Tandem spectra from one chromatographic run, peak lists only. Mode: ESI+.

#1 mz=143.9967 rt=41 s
79.0180=5
84.9597=100
97.0075=13
102.9701=17
120.0235=37
120.9801=7
121.9660=5
122.0191=55

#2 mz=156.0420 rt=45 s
56.9654=4
72.9374=73
73.9380=10
74.0967=26
74.9380=6
90.9476=29
102.9479=3
113.9636=77
114.9663=12
115.9641=23
130.0632=15
131.9742=32
132.9593=4
133.9748=5
140.9505=4
156.0420=100

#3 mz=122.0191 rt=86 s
60.9869=3
78.9972=3
79.0180=3
80.9451=1
84.9597=10
97.0076=24
99.0031=4
100.0243=1
102.9702=1
104.0087=1
116.9660=3
120.0242=2
122.0191=100

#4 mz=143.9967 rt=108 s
84.9597=100
97.0075=18
102.9701=19
120.0235=51
120.9808=6
122.0191=64

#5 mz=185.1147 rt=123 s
61.0109=5
79.0214=6
84.9598=100
93.0367=9
95.0159=10
97.8750=4
102.9701=10
120.9648=8
143.9967=19
145.1031=5
162.0076=8
163.1149=11
171.1045=4
185.1150=63

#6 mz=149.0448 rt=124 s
79.0543=52
89.9396=79
93.0700=59
107.0859=58
107.9502=81
121.0284=100
122.0189=77
125.9614=92
130.0290=45
130.9659=52
131.9312=45
149.0439=50

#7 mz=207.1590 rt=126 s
84.9598=100
102.9703=17
125.9861=15
143.9968=28
165.1133=8

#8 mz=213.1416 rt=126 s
88.0757=32
110.0527=6
120.8861=6
129.0478=14
131.9292=46
145.0432=14
149.9401=100
195.1314=6
213.1420=59

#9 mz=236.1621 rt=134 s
82.0629=6
213.0124=12
236.1620=100

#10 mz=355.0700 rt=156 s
61.0108=14
69.0702=4
71.0858=7
73.0470=37
75.0263=10
77.0055=9
79.0212=22
91.0574=100
93.0368=27
95.0159=36
117.0732=21
131.0882=18
268.9790=10
285.0094=56
286.0107=7
313.2923=9
331.3034=9
355.0703=39

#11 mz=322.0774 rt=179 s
281.0490=13
283.0296=16
299.0612=100
300.0606=12

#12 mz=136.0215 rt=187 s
54.0343=2
70.9421=7
94.0651=2
109.0756=2
111.9680=3
127.1557=2
136.0215=100

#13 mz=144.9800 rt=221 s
62.9294=23
103.9555=11
121.9661=100
144.9819=7

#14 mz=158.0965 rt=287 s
65.9047=2
102.0914=10
117.9595=8
158.0965=100

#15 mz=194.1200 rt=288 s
58.0655=23
130.9661=11
135.0438=66
148.9769=31
183.2164=6
194.1164=100

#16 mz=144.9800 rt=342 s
62.9294=19
103.9554=10
121.9660=100
144.9820=5

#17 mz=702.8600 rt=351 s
90.9766=49
158.9640=53
226.9514=100
362.9266=11

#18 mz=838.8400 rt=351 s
90.9766=45
158.9641=59
226.9514=100
362.9249=25
430.9127=11

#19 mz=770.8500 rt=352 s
90.9766=59
158.9639=71
226.9514=100
362.9257=11
430.9133=4

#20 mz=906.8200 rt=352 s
54.9216=5
87.8851=5
90.9767=43
135.1516=6
158.9642=45
172.9258=5
179.8621=6
226.9514=100
285.2044=6
362.9276=11
526.4862=6
837.9719=8

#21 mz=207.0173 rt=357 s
113.9637=4
115.9640=100
116.9724=5
133.9744=28
156.9907=4
165.9907=6
184.0013=11

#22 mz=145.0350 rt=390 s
84.9597=12
97.0076=8
121.9661=16
122.0191=100

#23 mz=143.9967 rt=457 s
84.9597=100
97.0076=15
102.9701=17
120.0235=37
120.9807=7
122.0191=52

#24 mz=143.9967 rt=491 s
84.9597=100
97.0075=13
102.9701=16
120.0234=33
120.9808=5
122.0191=45

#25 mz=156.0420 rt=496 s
56.9651=8
72.9373=68
73.9378=5
74.0968=15
90.9475=24
102.9478=4
108.9583=3
113.9636=76
114.9649=12
115.9640=22
130.0627=13
131.9741=34
132.9763=4
133.9747=4
156.0419=100

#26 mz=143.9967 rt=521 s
84.9597=100
97.0076=15
102.9702=17
120.0236=37
120.9808=7
122.0191=59

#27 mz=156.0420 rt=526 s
56.9653=8
72.9373=57
73.9380=3
74.0965=24
74.9382=4
90.9474=22
96.9379=3
97.9916=3
113.9635=62
114.9662=10
115.9639=16
130.0633=14
131.9738=26
132.9757=3
133.9750=4
156.0419=100

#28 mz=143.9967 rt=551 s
84.9597=100
97.0075=13
102.9702=17
120.0235=32
120.9808=6
122.0191=50

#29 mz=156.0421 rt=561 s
56.9652=4
72.9373=54
73.9379=4
74.0967=13
74.9376=8
90.9476=18
108.9581=2
112.0523=3
113.9636=59
114.9650=10
115.9642=14
130.0627=10
131.9742=24
132.9762=4
133.9750=4
156.0420=100

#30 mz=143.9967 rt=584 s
78.9972=4
84.9597=100
97.0075=16
102.9701=19
120.0235=44
120.9811=6
122.0191=57

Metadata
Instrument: Q Exactive
Study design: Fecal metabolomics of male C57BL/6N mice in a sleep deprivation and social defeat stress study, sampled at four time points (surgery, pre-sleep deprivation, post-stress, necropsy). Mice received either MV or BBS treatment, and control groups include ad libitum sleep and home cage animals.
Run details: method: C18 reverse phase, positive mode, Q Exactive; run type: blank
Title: ONR Primary - Stool
Accession: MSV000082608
